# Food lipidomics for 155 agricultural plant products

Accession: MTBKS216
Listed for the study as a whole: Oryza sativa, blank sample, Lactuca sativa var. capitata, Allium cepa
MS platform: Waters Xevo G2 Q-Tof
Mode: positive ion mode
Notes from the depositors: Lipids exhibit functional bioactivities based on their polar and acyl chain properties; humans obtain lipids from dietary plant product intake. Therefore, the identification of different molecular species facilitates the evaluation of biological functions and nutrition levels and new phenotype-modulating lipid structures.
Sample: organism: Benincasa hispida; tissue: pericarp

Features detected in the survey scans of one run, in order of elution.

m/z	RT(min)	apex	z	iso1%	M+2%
1106.918	7.40	6.2e2	-	-	-
610.627	7.40	4.0e2	-	-	-
167.035	7.40	3.9e2	-	-	-
128.106	7.41	1.2e3	-	-	-
610.613	7.41	1.1e3	-	-	-
914.809	7.41	7.8e2	-	-	-
658.612	7.41	4.3e2	-	-	-
111.093	7.41	3.8e2	-	-	-
915.773	7.41	1.0e3	-	-	-
916.788	7.41	7.6e2	-	-	-
909.774	7.41	5.7e2	1	47	-
190.959	7.42	1.1e3	-	-	-
207.160	7.42	5.9e2	-	-	-
155.118	7.42	5.6e2	-	-	-
575.498	7.42	5.6e2	-	-	-
923.297	7.42	4.9e2	-	-	-
782.560	7.42	4.1e2	-	-	-
450.356	7.42	3.8e2	-	-	-
983.803	7.42	6.0e2	-	-	-
923.326	7.42	5.9e2	-	-	-
171.155	7.42	4.0e2	-	-	-
534.424	7.42	3.6e2	-	-	-
637.660	7.42	3.5e2	-	-	-
920.318	7.42	1.2e3	1	76	69
907.740	7.42	9.5e2	-	-	-
688.502	7.42	7.3e2	-	-	-
188.956	7.42	7.3e2	-	-	-
908.749	7.43	1.0e3	-	-	-
902.782	7.43	6.0e2	-	-	-
1442.981	7.43	4.7e2	-	-	-
137.108	7.43	3.6e2	-	-	-
715.515	7.43	3.4e2	-	-	-
919.724	7.44	7.0e2	-	-	-
147.936	7.44	5.8e2	-	-	-
688.483	7.45	7.8e2	-	-	-
966.781	7.45	6.5e2	-	-	-
919.743	7.45	6.3e2	-	-	-
892.516	7.45	4.9e2	-	-	-
1022.842	7.47	1.1e3	1	56	24
948.777	7.47	8.5e2	-	-	-
913.674	7.47	6.1e2	-	-	-
896.780	7.47	5.7e2	-	-	-
338.340	7.47	5.6e2	-	-	-
128.103	7.47	5.5e2	-	-	-
710.470	7.47	5.5e2	-	-	-
637.645	7.47	4.2e2	-	-	-
893.534	7.47	4.0e2	-	-	-
301.223	7.47	4.0e2	-	-	-
962.779	7.49	1.3e3	-	-	-
914.662	7.49	9.3e2	-	-	-
171.149	7.49	6.4e2	-	-	-
190.955	7.49	6.2e2	-	-	-
279.160	7.49	4.3e2	-	-	-
125.110	7.49	3.5e2	-	-	-
714.506	7.50	7.8e2	-	-	-
751.690	7.50	4.5e2	-	-	-
973.800	7.50	4.1e2	-	-	-
638.642	7.50	3.4e2	-	-	-
896.743	7.51	6.8e2	-	-	-
750.694	7.51	4.1e2	-	-	-
873.602	7.53	6.0e2	-	-	-
170.137	7.53	3.7e2	-	-	-
916.812	7.54	1.2e3	-	-	-
916.777	7.54	9.7e2	-	-	-
880.734	7.54	6.4e2	-	-	-
167.040	7.54	3.7e2	-	-	-
534.414	7.55	6.3e2	-	-	-
429.375	7.55	4.2e2	-	-	-
782.583	7.55	3.4e2	-	-	-
793.508	7.56	1.1e3	-	-	-
881.738	7.56	9.0e2	1	25	-
128.107	7.56	7.4e2	-	-	-
444.374	7.56	7.2e2	1	40	-
539.456	7.56	5.6e2	-	-	-
972.821	7.56	5.1e2	-	-	-
695.459	7.56	3.6e2	-	-	-
690.502	7.58	9.4e2	-	-	-
922.787	7.58	7.9e2	1	76	-
795.511	7.58	7.6e2	-	-	-
747.676	7.58	4.8e2	-	-	-
793.531	7.58	3.9e2	-	-	-
780.545	7.58	3.5e2	-	-	-
842.725	7.59	1.2e3	-	-	-
922.835	7.59	4.8e2	-	-	-
842.709	7.60	7.1e2	-	-	-
747.692	7.60	4.1e2	-	-	-
445.384	7.60	3.6e2	-	-	-
183.149	7.61	9.4e2	-	-	-
409.391	7.61	6.4e2	-	-	-
713.499	7.61	6.3e2	-	-	-
553.441	7.61	5.3e2	-	-	-
873.581	7.61	3.8e2	-	-	-
207.159	7.61	3.6e2	-	-	-
581.438	7.61	3.4e2	-	-	-
766.694	7.62	7.9e2	1	78	-
666.617	7.62	4.2e2	-	-	-
621.619	7.62	3.5e2	-	-	-
754.675	7.63	8.8e2	-	-	-
129.103	7.63	8.4e2	-	-	-
301.215	7.63	5.2e2	-	-	-
906.044	7.63	5.0e2	-	-	-
539.439	7.63	4.6e2	-	-	-
755.692	7.63	4.2e2	-	-	-
671.618	7.63	3.8e2	-	-	-
782.555	7.63	3.7e2	-	-	-
792.702	7.64	8.6e2	-	-	-
1308.002	7.65	9.9e2	1	44	-
690.510	7.65	8.4e2	1	60	-
754.698	7.65	8.3e2	-	-	-
928.800	7.65	8.0e2	1	57	-
139.119	7.65	4.2e2	-	-	-
279.167	7.66	5.9e2	-	-	-
786.590	7.66	3.9e2	-	-	-
445.377	7.66	3.6e2	-	-	-
392.289	7.66	3.4e2	-	-	-
984.817	7.68	8.6e2	-	-	-
938.758	7.68	6.8e2	-	-	-
743.487	7.68	5.1e2	-	-	-
1333.012	7.68	4.8e2	-	-	-
722.716	7.68	4.7e2	-	-	-
693.448	7.68	4.5e2	-	-	-
710.485	7.68	4.4e2	-	-	-
137.107	7.68	4.0e2	-	-	-
536.319	7.68	3.8e2	-	-	-
582.442	7.68	3.6e2	-	-	-
873.694	7.69	1.1e3	1	47	-
1055.292	7.69	5.9e2	-	-	-
939.781	7.69	5.4e2	-	-	-
171.151	7.69	5.3e2	-	-	-
129.105	7.69	4.2e2	-	-	-
792.711	7.71	8.4e2	-	-	-
714.509	7.71	8.3e2	1	40	-
444.380	7.71	7.3e2	-	-	-
1054.295	7.71	5.4e2	-	-	-
427.383	7.71	4.5e2	-	-	-
125.106	7.71	4.2e2	-	-	-
156.136	7.71	4.0e2	-	-	-
170.156	7.71	3.9e2	-	-	-
894.534	7.71	3.5e2	-	-	-
922.811	7.73	1.2e3	-	-	-
924.789	7.73	1.2e3	1	32	-
915.698	7.73	8.8e2	-	-	-
1011.834	7.73	7.9e2	-	-	-
898.781	7.73	7.3e2	-	-	-
167.033	7.73	4.4e2	-	-	-
581.431	7.75	1.1e3	-	-	-
781.700	7.75	8.7e2	-	-	-
190.961	7.75	7.0e2	-	-	-
689.499	7.75	3.4e2	-	-	-
974.859	7.75	3.3e2	-	-	-
780.709	7.77	1.2e3	-	-	-
190.957	7.77	9.8e2	-	-	-
151.118	7.77	8.4e2	-	-	-
856.742	7.77	7.9e2	-	-	-
128.110	7.77	7.8e2	-	-	-
930.798	7.77	7.1e2	-	-	-
950.805	7.77	5.9e2	-	-	-
758.568	7.77	5.1e2	-	-	-
158.155	7.77	4.4e2	-	-	-
111.092	7.77	3.6e2	-	-	-
151.122	7.78	7.2e2	-	-	-
974.817	7.78	6.2e2	1	91	-
183.152	7.78	6.2e2	-	-	-
780.551	7.78	5.4e2	-	-	-
931.822	7.78	4.6e2	-	-	-
199.165	7.80	4.6e2	-	-	-
994.333	7.81	7.1e2	-	-	-
921.741	7.81	5.4e2	-	-	-
427.377	7.81	5.1e2	-	-	-
722.669	7.81	4.8e2	-	-	-
768.706	7.82	1.1e3	-	-	-
155.117	7.82	7.1e2	-	-	-
997.321	7.82	5.9e2	-	-	-
158.151	7.82	5.2e2	-	-	-
818.713	7.82	4.5e2	-	-	-
883.729	7.82	4.2e2	-	-	-
962.848	7.82	3.7e2	-	-	-
149.020	7.83	6.0e2	-	-	-
279.158	7.83	5.5e2	-	-	-
714.487	7.83	4.9e2	-	-	-
883.773	7.83	4.5e2	-	-	-
797.523	7.84	7.7e2	-	-	-
921.781	7.84	4.8e2	-	-	-
748.689	7.86	1.3e3	-	-	-
690.503	7.86	9.6e2	-	-	-
714.504	7.86	8.7e2	-	-	-
882.745	7.86	8.4e2	-	-	-
691.503	7.86	7.3e2	-	-	-
795.514	7.86	6.9e2	1	30	-
734.681	7.86	6.6e2	-	-	-
177.165	7.86	4.1e2	-	-	-
749.713	7.86	3.8e2	-	-	-
781.669	7.88	1.1e3	-	-	-
149.028	7.88	4.0e2	-	-	-
859.539	7.91	9.9e2	-	-	-
128.107	7.91	9.6e2	-	-	-
950.823	7.92	1.1e3	-	-	-
882.757	7.92	6.3e2	-	-	-
695.461	7.92	4.3e2	-	-	-
893.548	7.92	4.0e2	-	-	-
170.157	7.92	3.3e2	-	-	-
806.725	7.93	6.6e2	-	-	-
810.753	7.93	5.8e2	-	-	-
713.488	7.93	5.1e2	-	-	-
796.734	7.93	3.4e2	-	-	-
709.651	7.94	9.8e2	-	-	-
885.759	7.94	9.0e2	1	50	-
950.864	7.94	6.9e2	-	-	-
199.170	7.94	4.7e2	-	-	-
710.676	7.94	4.3e2	-	-	-
125.109	7.94	4.3e2	-	-	-
151.127	7.94	3.8e2	-	-	-
992.876	7.94	3.7e2	-	-	-
942.798	7.96	5.1e2	-	-	-
715.512	7.96	4.1e2	-	-	-
716.522	7.96	3.8e2	-	-	-
891.681	7.97	8.7e2	-	-	-
951.851	7.97	8.4e2	-	-	-
682.652	7.97	7.4e2	-	-	-
758.569	7.97	5.9e2	-	-	-
926.779	7.98	1.1e3	-	-	-
951.831	7.98	9.7e2	-	-	-
688.493	7.98	6.9e2	-	-	-
1001.852	7.98	6.4e2	1	38	-
670.612	7.99	8.7e2	-	-	-
705.637	7.99	7.8e2	-	-	-
967.814	7.99	4.0e2	-	-	-
1004.891	8.01	4.1e2	-	-	-
924.791	8.02	1.3e3	1	61	-
901.718	8.02	9.2e2	1	59	-
427.376	8.02	6.4e2	-	-	-
968.801	8.02	5.5e2	-	-	-
979.879	8.02	5.4e2	-	-	-
538.447	8.02	4.5e2	-	-	-
981.806	8.03	1.1e3	1	55	-
795.722	8.03	9.4e2	-	-	-
939.847	8.03	7.6e2	-	-	-
696.628	8.04	8.0e2	-	-	-
836.763	8.04	5.9e2	1	63	-
392.285	8.04	4.5e2	-	-	-
301.211	8.04	3.4e2	-	-	-
1018.898	8.05	1.3e3	1	48	-
1285.021	8.05	1.3e3	-	-	-
1012.842	8.05	7.0e2	-	-	-
450.358	8.05	4.4e2	-	-	-
338.344	8.05	4.3e2	-	-	-
953.827	8.05	4.2e2	-	-	-
967.850	8.05	4.2e2	-	-	-
782.580	8.05	3.9e2	-	-	-
151.119	8.05	3.8e2	-	-	-
1005.889	8.05	3.8e2	-	-	-
1017.900	8.05	3.4e2	-	-	-
737.653	8.05	3.3e2	-	-	-
1018.908	8.06	1.2e3	1	51	-
695.455	8.06	4.4e2	-	-	-
824.717	8.06	4.0e2	-	-	-
1128.302	8.06	3.6e2	-	-	-
823.743	8.06	8.7e2	-	-	-
858.751	8.06	8.3e2	-	-	-
796.724	8.06	5.0e2	-	-	-
125.107	8.06	4.6e2	-	-	-
821.723	8.06	4.1e2	-	-	-
167.034	8.06	4.1e2	-	-	-
714.516	8.07	8.8e2	-	-	-
190.958	8.07	8.4e2	-	-	-
893.522	8.07	4.2e2	-	-	-
198.162	8.07	3.6e2	-	-	-
1129.326	8.07	3.6e2	-	-	-
780.562	8.07	3.5e2	-	-	-
688.500	8.07	8.3e2	-	-	-
950.837	8.07	5.8e2	1	45	-
858.734	8.07	5.3e2	-	-	-
774.703	8.07	4.0e2	-	-	-
158.153	8.07	3.3e2	-	-	-
1019.888	8.08	1.2e3	-	-	-
978.859	8.08	1.1e3	-	-	-
696.650	8.08	3.9e2	-	-	-
1132.311	8.08	3.6e2	-	-	-
691.499	8.08	4.6e2	-	-	-
699.635	8.09	1.1e3	-	-	-
821.746	8.09	1.0e3	-	-	-
155.118	8.09	6.6e2	-	-	-
861.753	8.09	4.8e2	-	-	-
279.156	8.09	4.3e2	-	-	-
1286.025	8.09	1.2e3	-	-	-
1311.040	8.09	1.0e3	-	-	-
139.123	8.09	8.9e2	-	-	-
796.738	8.09	7.4e2	1	33	-
964.830	8.09	4.9e2	-	-	-
824.755	8.09	4.5e2	-	-	-
729.666	8.09	3.5e2	-	-	-
1130.327	8.09	7.0e2	-	-	-
1019.905	8.09	5.0e2	-	-	-
686.663	8.09	4.4e2	-	-	-
427.380	8.09	4.1e2	-	-	-
858.768	8.09	3.7e2	-	-	-
966.850	8.10	9.3e2	-	-	-
808.716	8.10	7.2e2	-	-	-
199.170	8.10	5.6e2	-	-	-
392.284	8.10	5.2e2	-	-	-
279.161	8.10	5.0e2	-	-	-
754.727	8.10	4.4e2	-	-	-
699.646	8.10	1.3e3	-	-	-
1311.026	8.10	1.0e3	1	93	-
712.482	8.10	5.8e2	1	66	-
728.661	8.10	5.2e2	-	-	-
125.108	8.10	5.0e2	-	-	-
710.470	8.10	4.8e2	-	-	-
142.123	8.10	4.7e2	-	-	-
641.586	8.11	1.3e3	1	52	-
151.126	8.11	3.8e2	-	-	-
188.959	8.11	1.1e3	-	-	-
939.817	8.11	9.2e2	-	-	-
1312.057	8.11	8.9e2	-	-	-
686.643	8.11	8.5e2	1	52	-
690.507	8.12	8.1e2	-	-	-
964.848	8.12	7.7e2	-	-	-
705.612	8.12	7.3e2	-	-	-
684.639	8.12	6.1e2	-	-	-
114.091	8.12	5.7e2	-	-	-
774.727	8.12	4.1e2	-	-	-
981.793	8.12	3.7e2	-	-	-
902.742	8.12	3.7e2	-	-	-
825.775	8.12	3.4e2	-	-	-
937.805	8.12	1.2e3	-	-	-
848.763	8.12	5.4e2	-	-	-
151.123	8.12	5.4e2	-	-	-
690.484	8.12	5.0e2	-	-	-
774.685	8.12	4.2e2	-	-	-
155.114	8.12	3.8e2	-	-	-
923.797	8.13	1.3e3	1	51	-
783.723	8.13	1.0e3	-	-	-
821.731	8.13	8.6e2	-	-	-
688.481	8.13	5.5e2	-	-	-
822.759	8.13	5.1e2	-	-	-
392.290	8.13	5.0e2	-	-	-
207.157	8.13	4.0e2	-	-	-
873.570	8.13	3.6e2	-	-	-
810.754	8.13	1.0e3	-	-	-
978.844	8.13	6.9e2	-	-	-
899.798	8.13	6.0e2	-	-	-
824.750	8.13	5.8e2	-	-	-
660.615	8.13	5.1e2	-	-	-
780.676	8.13	5.0e2	-	-	-
746.668	8.13	5.0e2	-	-	-
689.501	8.13	4.4e2	-	-	-
862.781	8.13	8.1e2	-	-	-
701.650	8.13	7.1e2	-	-	-
708.649	8.13	6.2e2	-	-	-
170.152	8.13	5.3e2	-	-	-
746.680	8.13	4.8e2	-	-	-
898.768	8.14	1.0e3	-	-	-
780.664	8.14	6.0e2	-	-	-
893.529	8.14	4.7e2	1	77	-
747.679	8.14	4.2e2	-	-	-
780.549	8.14	3.4e2	-	-	-
809.736	8.14	1.1e3	-	-	-
149.930	8.14	8.5e2	-	-	-
1068.349	8.14	5.9e2	-	-	-
301.215	8.14	5.8e2	-	-	-
850.781	8.14	5.6e2	-	-	-
809.762	8.14	3.9e2	-	-	-
199.166	8.14	3.4e2	-	-	-
808.735	8.15	1.2e3	-	-	-
781.679	8.15	7.2e2	-	-	-
392.278	8.15	4.5e2	-	-	-
837.772	8.15	4.3e2	-	-	-
665.626	8.16	1.1e3	1	39	-
774.514	8.16	1.0e3	-	-	-
1069.343	8.16	8.2e2	1	86	52
697.469	8.16	3.7e2	-	-	-
710.680	8.17	1.2e3	1	47	-
893.539	8.17	9.0e2	-	-	-
712.492	8.17	8.4e2	-	-	-
885.793	8.17	5.3e2	-	-	-
427.375	8.17	4.8e2	-	-	-
177.165	8.18	5.0e2	-	-	-
884.767	8.19	1.2e3	-	-	-
688.482	8.19	8.4e2	-	-	-
926.808	8.19	8.0e2	-	-	-
758.567	8.19	5.2e2	-	-	-
723.689	8.19	4.2e2	-	-	-
1337.050	8.19	3.6e2	-	-	-
809.743	8.20	1.0e3	1	62	-
726.710	8.20	4.4e2	-	-	-
537.446	8.21	9.7e2	-	-	-
726.689	8.21	8.9e2	-	-	-
966.823	8.21	4.9e2	-	-	-
690.518	8.21	4.6e2	-	-	-
686.666	8.21	3.7e2	-	-	-
695.459	8.21	3.6e2	-	-	-
691.515	8.21	3.5e2	-	-	-
887.778	8.22	1.1e3	-	-	-
151.123	8.22	5.7e2	-	-	-
714.510	8.22	5.7e2	-	-	-
820.715	8.22	5.4e2	-	-	-
848.780	8.22	5.4e2	-	-	-
139.117	8.23	4.9e2	-	-	-
944.850	8.23	3.3e2	-	-	-
894.714	8.24	4.2e2	-	-	-
